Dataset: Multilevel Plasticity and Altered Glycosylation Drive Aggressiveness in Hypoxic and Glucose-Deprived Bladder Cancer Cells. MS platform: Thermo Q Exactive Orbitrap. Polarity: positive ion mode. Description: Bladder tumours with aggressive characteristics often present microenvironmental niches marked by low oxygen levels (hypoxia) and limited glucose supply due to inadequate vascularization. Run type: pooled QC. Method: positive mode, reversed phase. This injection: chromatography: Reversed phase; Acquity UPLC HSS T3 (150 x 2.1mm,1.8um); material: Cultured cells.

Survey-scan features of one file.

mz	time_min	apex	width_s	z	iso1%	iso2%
110.016	5.72	8.8e4	16	-	-	-
136.063	5.74	2.5e5	9	-	-	-
326.921	5.74	9.6e4	65	-	-	-
140.488	5.74	9.2e4	21	-	-	-
129.127	5.74	8.8e4	36	-	-	-
141.965	5.74	8.0e4	9	-	-	-
154.123	5.74	6.3e4	19	-	-	-
137.998	5.76	2.7e5	181	-	-	-
102.533	5.76	1.5e5	227	-	-	-
299.183	5.76	1.3e5	7	-	-	-
390.358	5.76	1.3e5	5	-	-	-
205.972	5.76	9.7e4	45	-	-	-
102.062	5.76	9.3e4	44	-	-	-
126.024	5.76	8.6e4	44	-	-	-
183.051	5.76	7.8e4	44	-	-	-
196.004	5.76	7.7e4	22	-	-	-
107.071	5.76	6.7e4	12	-	-	-
94.546	5.78	3.0e5	306	-	-	-
171.138	5.78	2.7e5	25	-	-	-
277.201	5.78	9.3e4	5	-	-	-
91.025	5.78	8.2e4	22	-	-	-
156.994	5.78	7.5e4	22	-	-	-
128.971	5.78	5.9e4	11	-	-	-
113.970	5.80	1.5e5	40	-	-	-
113.961	5.80	1.1e5	22	-	-	-
190.979	5.80	1.0e5	313	-	-	-
225.110	5.80	9.1e4	16	-	-	-
137.000	5.80	8.9e4	29	-	-	-
183.138	5.80	7.4e4	27	-	-	-
130.492	5.80	7.0e4	16	-	-	-
498.460	5.80	6.8e4	10	-	-	-
181.159	5.80	6.8e4	19	-	-	-
141.127	5.80	6.8e4	15	-	-	-
168.010	5.80	6.7e4	19	-	-	-
265.122	5.82	2.5e5	7	-	-	-
136.016	5.82	2.3e5	56	-	-	-
280.098	5.82	1.4e5	6	-	-	-
118.047	5.82	9.8e4	152	-	-	-
97.534	5.82	9.6e4	11	-	-	-
165.051	5.82	9.4e4	138	-	-	-
130.043	5.82	9.2e4	30	-	-	-
178.946	5.82	8.8e4	19	-	-	-
109.085	5.82	7.8e4	7	-	-	-
110.016	5.82	7.8e4	12	-	-	-
182.977	5.82	7.5e4	34	-	-	-
249.145	5.82	7.0e4	5	-	-	-
127.047	5.82	6.6e4	14	-	-	-
128.514	5.84	1.5e5	172	-	-	-
108.001	5.84	1.3e5	36	-	-	-
101.985	5.84	1.1e5	292	-	-	-
143.049	5.84	8.8e4	35	-	-	-
182.920	5.84	7.9e4	11	-	-	-
94.547	5.86	1.9e5	289	-	-	-
140.021	5.86	1.1e5	203	-	-	-
155.000	5.86	9.4e4	37	-	-	-
136.064	5.88	2.6e5	16	-	-	-
219.972	5.88	1.5e5	131	-	-	-
162.974	5.88	1.2e5	268	-	-	-
258.206	5.88	1.2e5	5	-	-	-
134.097	5.88	8.3e4	22	-	-	-
186.981	5.88	7.5e4	19	-	-	-
112.007	5.88	6.7e4	14	-	-	-
143.011	5.88	6.7e4	37	-	-	-
317.115	5.91	3.8e5	138	-	-	-
302.914	5.91	9.8e4	60	-	-	-
170.154	5.91	8.2e4	11	-	-	-
153.033	5.93	3.5e5	384	-	-	-
90.009	5.93	2.9e5	10	-	-	-
211.169	5.93	8.2e4	16	-	-	-
186.185	5.93	8.1e4	9	-	-	-
127.982	5.95	7.7e4	21	-	-	-
167.070	5.95	7.5e4	26	-	-	-
298.925	5.95	7.1e4	9	-	-	-
129.052	5.95	6.2e4	9	-	-	-
83.050	5.95	6.1e4	6	-	-	-
282.279	5.97	1.4e5	6	-	-	-
453.368	5.99	7.1e4	5	-	-	-
127.954	5.99	7.1e4	12	-	-	-
148.977	6.01	2.0e5	24	-	-	-
185.115	6.01	8.2e4	45	-	-	-
132.537	6.03	2.0e5	143	-	-	-
81.018	6.03	1.9e5	262	-	-	-
166.023	6.03	1.5e5	17	-	-	-
152.039	6.03	1.1e5	370	-	-	-
99.513	6.03	8.8e4	8	-	-	-
253.180	6.03	8.4e4	30	-	-	-
189.110	6.03	7.4e4	10	-	-	-
125.982	6.03	7.2e4	24	-	-	-
163.515	6.05	3.3e5	9	-	-	-
200.996	6.05	2.7e5	208	-	-	-
179.540	6.05	2.1e5	7	-	-	-
144.021	6.05	1.4e5	9	-	-	-
135.016	6.05	1.1e5	5	-	-	-
322.024	6.05	9.4e4	5	-	-	-
270.131	6.05	9.3e4	6	-	-	-
166.064	6.05	8.5e4	25	-	-	-
117.091	6.05	7.1e4	21	-	-	-
141.965	6.05	6.9e4	36	-	-	-
158.949	6.05	6.7e4	20	-	-	-
158.036	6.07	2.3e5	20	-	-	-
164.063	6.07	2.1e5	7	-	-	-
192.565	6.07	1.7e5	7	-	-	-
452.979	6.07	1.2e5	5	-	-	-
103.032	6.07	1.1e5	46	-	-	-
284.294	6.07	9.5e4	9	-	-	-
190.123	6.07	9.4e4	97	-	-	-
281.165	6.07	8.5e4	152	-	-	-
136.017	6.09	2.2e5	24	-	-	-
149.018	6.09	1.6e5	7	-	-	-
147.540	6.09	1.5e5	9	-	-	-
98.516	6.09	1.3e5	120	-	-	-
154.984	6.09	1.3e5	26	-	-	-
126.005	6.09	1.2e5	183	-	-	-
154.979	6.09	1.1e5	106	-	-	-
149.012	6.09	1.1e5	6	-	-	-
329.933	6.09	1.0e5	122	-	-	-
102.038	6.09	6.9e4	124	-	-	-
99.045	6.09	6.3e4	14	-	-	-
115.964	6.11	1.7e5	15	-	-	-
318.886	6.11	7.3e4	14	-	-	-
168.010	6.11	7.1e4	17	-	-	-
213.983	6.11	6.9e4	11	-	-	-
243.084	6.13	1.4e5	16	-	-	-
168.025	6.13	1.4e5	389	-	-	-
155.043	6.13	1.3e5	20	-	-	-
113.932	6.13	1.3e5	31	-	-	-
149.029	6.13	1.2e5	39	-	-	-
113.997	6.13	1.1e5	15	-	-	-
209.154	6.16	2.2e5	11	-	-	-
415.211	6.16	1.9e5	6	-	-	-
117.006	6.16	8.1e4	14	-	-	-
239.164	6.16	7.8e4	6	-	-	-
96.972	6.18	1.8e5	344	-	-	-
200.083	6.18	1.5e5	141	-	-	-
404.337	6.18	1.2e5	7	-	-	-
232.967	6.18	1.2e5	244	-	-	-
177.164	6.18	1.2e5	425	-	-	-
90.075	6.18	8.4e4	165	-	-	-
159.117	6.18	6.7e4	7	-	-	-
228.196	6.20	2.4e5	9	-	-	-
302.305	6.20	1.7e5	7	-	-	-
296.219	6.20	1.2e5	6	-	-	-
74.531	6.20	8.4e4	28	-	-	-
164.126	6.20	7.6e4	44	-	-	-
95.044	6.22	3.3e5	310	-	-	-
99.513	6.22	1.0e5	128	-	-	-
136.004	6.22	9.1e4	6	-	-	-
167.070	6.22	8.3e4	7	-	-	-
127.954	6.22	7.5e4	10	-	-	-
304.300	6.24	1.6e5	6	-	-	-
113.970	6.24	1.1e5	16	-	-	-
83.015	6.24	8.1e4	67	-	-	-
163.491	6.24	7.2e4	16	-	-	-
111.010	6.24	7.2e4	12	-	-	-
333.110	6.26	2.8e5	9	-	-	-
110.023	6.26	2.4e5	161	-	-	-
350.987	6.26	1.7e5	10	-	-	-
301.162	6.26	1.2e5	7	-	-	-
171.959	6.26	1.1e5	188	-	-	-
134.097	6.26	8.7e4	570	-	-	-
193.159	6.26	8.4e4	36	-	-	-
206.118	6.26	7.5e4	24	-	-	-
178.946	6.26	7.4e4	21	-	-	-
284.948	6.26	6.9e4	23	-	-	-
295.154	6.28	2.0e5	7	-	-	-
252.997	6.28	1.8e5	9	-	-	-
150.091	6.28	1.2e5	434	-	-	-
98.516	6.28	1.1e5	102	-	-	-
232.928	6.28	7.2e4	16	-	-	-
167.982	6.28	6.4e4	15	-	-	-
114.961	6.28	6.2e4	9	-	-	-
135.979	6.30	2.6e5	63	-	-	-
348.990	6.30	2.2e5	9	-	-	-
154.939	6.30	1.5e5	68	-	-	-
81.520	6.30	1.2e5	15	-	-	-
366.961	6.30	1.2e5	7	-	-	-
154.984	6.30	1.1e5	42	-	-	-
241.068	6.30	7.4e4	57	-	-	-
153.055	6.30	7.3e4	11	-	-	-
154.999	6.30	7.0e4	9	-	-	-
175.112	6.30	6.7e4	15	-	-	-
251.000	6.32	3.0e5	10	-	-	-
113.957	6.32	1.0e5	34	-	-	-
124.076	6.32	7.3e4	170	-	-	-
110.016	6.32	7.0e4	17	-	-	-
181.159	6.32	6.6e4	33	-	-	-
447.346	6.34	1.3e5	8	-	-	-
255.195	6.34	1.1e5	6	-	-	-
113.959	6.34	9.5e4	78	-	-	-
113.961	6.34	7.4e4	21	-	-	-
205.017	6.36	9.3e4	72	-	-	-
162.099	6.36	7.2e4	21	-	-	-
137.000	6.36	6.9e4	15	-	-	-
182.992	6.38	1.8e5	144	-	-	-
155.001	6.38	9.6e4	52	-	-	-
413.266	6.38	8.3e4	9	-	-	-
114.059	6.38	7.1e4	59	-	-	-
318.118	6.38	6.5e4	11	-	-	-
143.126	6.40	1.3e5	367	-	-	-
148.977	6.40	1.3e5	33	-	-	-
